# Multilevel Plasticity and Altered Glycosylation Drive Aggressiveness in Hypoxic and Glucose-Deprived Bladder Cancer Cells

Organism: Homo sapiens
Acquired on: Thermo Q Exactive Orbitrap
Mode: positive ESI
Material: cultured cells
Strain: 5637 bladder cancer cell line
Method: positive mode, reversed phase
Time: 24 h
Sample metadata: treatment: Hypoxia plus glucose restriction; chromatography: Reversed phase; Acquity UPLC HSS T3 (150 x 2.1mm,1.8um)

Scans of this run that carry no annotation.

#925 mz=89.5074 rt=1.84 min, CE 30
<pre>
72.0452 1.00
56.9657 0.10
72.9379 0.10
87.0049 0.07
73.0485 0.05
72.0817 0.04
</pre>

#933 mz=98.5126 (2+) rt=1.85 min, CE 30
<pre>
113.9641 1.00
87.0047 0.78
72.9379 0.20
77.9995 0.19
81.0706 0.18
131.9744 0.17
112.9673 0.11
56.9657 0.10
86.5063 0.06
74.9983 0.05
79.0551 0.05
108.9587 0.05
71.9411 0.05
87.5066 0.05
</pre>

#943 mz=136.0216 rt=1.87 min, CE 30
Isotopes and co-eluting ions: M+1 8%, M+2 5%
<pre>
136.0217 1.00
109.0111 0.02
</pre>

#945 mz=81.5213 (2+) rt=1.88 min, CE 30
<pre>
56.9656 1.00
79.0549 0.81
65.9943 0.80
71.0298 0.56
63.0073 0.25
53.0394 0.10
67.5107 0.09
58.5054 0.06
59.5219 0.06
127.4899 0.06
149.6848 0.05
101.9060 0.05
135.3653 0.05
154.5783 0.05
110.5248 0.04
66.4608 0.04
60.9586 0.04
</pre>

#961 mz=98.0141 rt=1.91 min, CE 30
<pre>
87.0048 1.00
72.9380 0.25
77.9995 0.24
56.9657 0.13
74.9984 0.09
71.9411 0.06
96.0099 0.05
86.0073 0.04
65.9932 0.03
</pre>

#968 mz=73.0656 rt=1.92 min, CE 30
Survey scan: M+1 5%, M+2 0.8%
<pre>
73.0656 1.00
55.0551 0.12
53.0031 0.07
68.6206 0.02
60.5388 0.02
57.1353 0.02
</pre>

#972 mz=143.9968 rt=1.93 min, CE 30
<pre>
84.9604 1.00
120.0240 0.34
60.9874 0.17
102.0137 0.12
78.9979 0.07
97.0083 0.04
121.0271 0.04
122.0196 0.03
</pre>

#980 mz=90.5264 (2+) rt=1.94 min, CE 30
<pre>
56.9656 1.00
67.5106 0.15
79.0186 0.13
58.5055 0.09
76.5157 0.06
72.0817 0.05
73.0486 0.05
70.0134 0.04
72.9379 0.04
</pre>

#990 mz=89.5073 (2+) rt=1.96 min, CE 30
<pre>
72.0452 1.00
113.9641 0.21
56.9657 0.09
72.9379 0.08
87.0047 0.07
72.0816 0.04
73.0485 0.04
</pre>

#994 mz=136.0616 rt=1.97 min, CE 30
<pre>
136.0626 1.00
109.0111 0.79
</pre>

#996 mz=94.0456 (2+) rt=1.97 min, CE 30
<pre>
71.0299 1.00
71.5303 0.15
62.0246 0.13
80.0351 0.11
59.5219 0.09
72.0286 0.06
100.0248 0.06
82.0143 0.05
50.5167 0.04
68.5273 0.03
</pre>

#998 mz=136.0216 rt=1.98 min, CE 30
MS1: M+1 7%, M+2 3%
<pre>
136.0218 1.00
109.0111 0.02
</pre>

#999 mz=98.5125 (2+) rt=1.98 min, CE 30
<pre>
113.9641 1.00
87.0047 0.87
81.0707 0.21
72.9379 0.19
77.9995 0.18
131.9745 0.17
56.9657 0.12
112.9672 0.10
74.9984 0.09
86.5063 0.09
79.0549 0.06
108.9588 0.06
71.9410 0.05
87.5062 0.04
96.0101 0.04
</pre>

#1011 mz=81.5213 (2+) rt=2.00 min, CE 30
<pre>
56.9657 1.00
79.0551 0.83
65.9944 0.74
71.0299 0.33
63.0073 0.21
53.0395 0.10
67.5107 0.09
76.5158 0.07
70.6829 0.05
58.5054 0.04
59.5216 0.04
65.5008 0.04
52.9717 0.03
50.8416 0.03
50.7977 0.03
</pre>

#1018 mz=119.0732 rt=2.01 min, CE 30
<pre>
91.0549 1.00
60.9874 0.88
78.9978 0.68
97.0082 0.55
102.0136 0.42
119.0738 0.05
</pre>

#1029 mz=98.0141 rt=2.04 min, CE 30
<pre>
87.0046 1.00
72.9379 0.24
77.9995 0.22
56.9656 0.14
74.9983 0.10
71.9410 0.06
96.0099 0.05
86.0071 0.04
</pre>

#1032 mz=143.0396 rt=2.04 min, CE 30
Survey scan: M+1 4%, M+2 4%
<pre>
120.0239 1.00
60.9873 0.52
102.0135 0.50
84.9604 0.37
78.9977 0.18
97.0079 0.06
</pre>

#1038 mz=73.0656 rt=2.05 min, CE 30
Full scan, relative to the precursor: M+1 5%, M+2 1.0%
<pre>
73.0656 1.00
55.0550 0.11
53.0030 0.04
69.3967 0.02
</pre>

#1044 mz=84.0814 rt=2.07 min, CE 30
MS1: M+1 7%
<pre>
72.0286 1.00
71.9528 0.36
56.9656 0.30
67.8124 0.16
69.1277 0.15
55.1812 0.14
69.6270 0.13
55.4841 0.13
</pre>

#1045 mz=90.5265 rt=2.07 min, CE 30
<pre>
56.9657 1.00
79.0186 0.11
73.0486 0.04
72.0816 0.04
88.0239 0.04
</pre>

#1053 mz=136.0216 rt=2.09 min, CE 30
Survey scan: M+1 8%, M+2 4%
<pre>
136.0217 1.00
109.0111 0.02
</pre>

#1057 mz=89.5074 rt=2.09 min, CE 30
<pre>
72.0452 1.00
56.9656 0.09
87.0047 0.06
72.9379 0.05
73.0484 0.05
72.0818 0.04
74.9986 0.03
</pre>

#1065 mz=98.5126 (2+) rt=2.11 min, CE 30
<pre>
113.9641 1.00
87.0047 0.84
72.9379 0.21
77.9995 0.19
131.9746 0.18
81.0707 0.18
112.9673 0.13
56.9657 0.12
86.5062 0.09
74.9984 0.07
108.9586 0.06
79.0549 0.05
71.9411 0.05
87.5060 0.03
</pre>

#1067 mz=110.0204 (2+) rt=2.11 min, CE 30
<pre>
87.0048 1.00
113.9642 0.75
77.9996 0.27
131.9745 0.19
86.5064 0.10
112.9673 0.09
72.9380 0.06
87.5065 0.06
96.0100 0.04
77.5011 0.04
74.9984 0.03
</pre>

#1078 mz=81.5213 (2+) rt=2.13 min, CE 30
<pre>
56.9657 1.00
79.0549 0.70
65.9944 0.68
71.0300 0.26
63.0074 0.17
67.5106 0.09
53.0395 0.08
59.5219 0.05
121.6601 0.05
85.4380 0.05
105.4484 0.04
148.7614 0.04
137.4754 0.04
84.6942 0.04
77.2416 0.04
95.6041 0.04
53.1681 0.04
104.0066 0.04
58.5056 0.04
73.1690 0.04
59.9175 0.03
</pre>

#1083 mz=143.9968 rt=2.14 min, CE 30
<pre>
84.9604 1.00
120.0239 0.36
60.9874 0.20
102.0136 0.13
78.9978 0.08
97.0083 0.04
121.0277 0.03
</pre>

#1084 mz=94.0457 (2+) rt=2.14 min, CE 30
<pre>
71.0299 1.00
71.5305 0.15
62.0247 0.14
80.0351 0.11
59.5220 0.09
82.0145 0.06
100.0248 0.05
72.0287 0.03
</pre>

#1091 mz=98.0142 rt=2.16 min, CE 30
<pre>
87.0048 1.00
77.9996 0.25
72.9380 0.22
56.9658 0.14
74.9985 0.09
71.9411 0.06
</pre>

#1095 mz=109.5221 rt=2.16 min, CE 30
<pre>
87.0047 1.00
77.9995 0.27
72.9379 0.06
86.0071 0.04
74.9983 0.03
96.0098 0.03
</pre>

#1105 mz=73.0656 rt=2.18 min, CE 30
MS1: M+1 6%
<pre>
73.0656 1.00
55.0551 0.10
53.0032 0.06
68.9983 0.02
55.0729 0.02
53.1782 0.02
</pre>

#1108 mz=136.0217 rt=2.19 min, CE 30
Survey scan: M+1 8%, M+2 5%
<pre>
136.0217 1.00
109.0110 0.02
</pre>

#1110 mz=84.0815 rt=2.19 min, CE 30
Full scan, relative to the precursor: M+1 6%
<pre>
72.0287 1.00
71.9527 0.40
56.9656 0.29
62.0805 0.14
</pre>

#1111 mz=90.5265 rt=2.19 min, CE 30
<pre>
56.9657 1.00
79.0186 0.09
73.0485 0.05
72.0816 0.04
88.0239 0.04
</pre>

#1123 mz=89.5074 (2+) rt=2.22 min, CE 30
<pre>
72.0452 1.00
113.9641 0.16
56.9657 0.09
87.0048 0.08
72.9378 0.06
72.0818 0.05
73.0486 0.05
131.9747 0.04
</pre>

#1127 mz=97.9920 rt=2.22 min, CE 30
<pre>
87.0047 1.00
77.9995 0.25
72.9379 0.24
56.9657 0.15
74.9983 0.09
71.9410 0.06
86.0073 0.05
96.0099 0.04
65.9931 0.03
90.9484 0.03
</pre>

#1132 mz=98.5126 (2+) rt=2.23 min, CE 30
<pre>
113.9640 1.00
87.0047 0.83
72.9379 0.21
131.9743 0.20
77.9995 0.20
81.0705 0.16
112.9671 0.15
56.9656 0.13
86.5061 0.11
108.9588 0.07
79.0549 0.06
87.5065 0.06
71.9411 0.06
74.9983 0.05
96.0102 0.04
90.9486 0.03
</pre>

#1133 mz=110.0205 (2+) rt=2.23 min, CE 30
<pre>
87.0047 1.00
113.9640 0.72
77.9994 0.27
131.9744 0.17
86.5062 0.10
112.9671 0.09
72.9378 0.06
87.5063 0.05
96.0098 0.03
77.5010 0.03
</pre>

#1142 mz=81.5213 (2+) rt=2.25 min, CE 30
<pre>
56.9657 1.00
79.0549 0.69
65.9944 0.62
71.0300 0.50
63.0072 0.19
53.0395 0.09
58.5055 0.09
67.5106 0.06
59.5219 0.05
128.0830 0.05
109.2797 0.05
103.6203 0.04
66.6417 0.04
65.6888 0.04
52.6408 0.04
103.7688 0.04
70.3377 0.04
70.7224 0.04
67.0427 0.04
67.5661 0.04
</pre>

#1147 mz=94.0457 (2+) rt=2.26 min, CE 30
<pre>
71.0299 1.00
71.5304 0.13
62.0247 0.12
80.0351 0.11
59.5219 0.09
82.0145 0.06
72.0286 0.05
100.0248 0.04
</pre>

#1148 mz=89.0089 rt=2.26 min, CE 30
<pre>
72.0452 1.00
87.0047 0.07
72.9380 0.05
</pre>
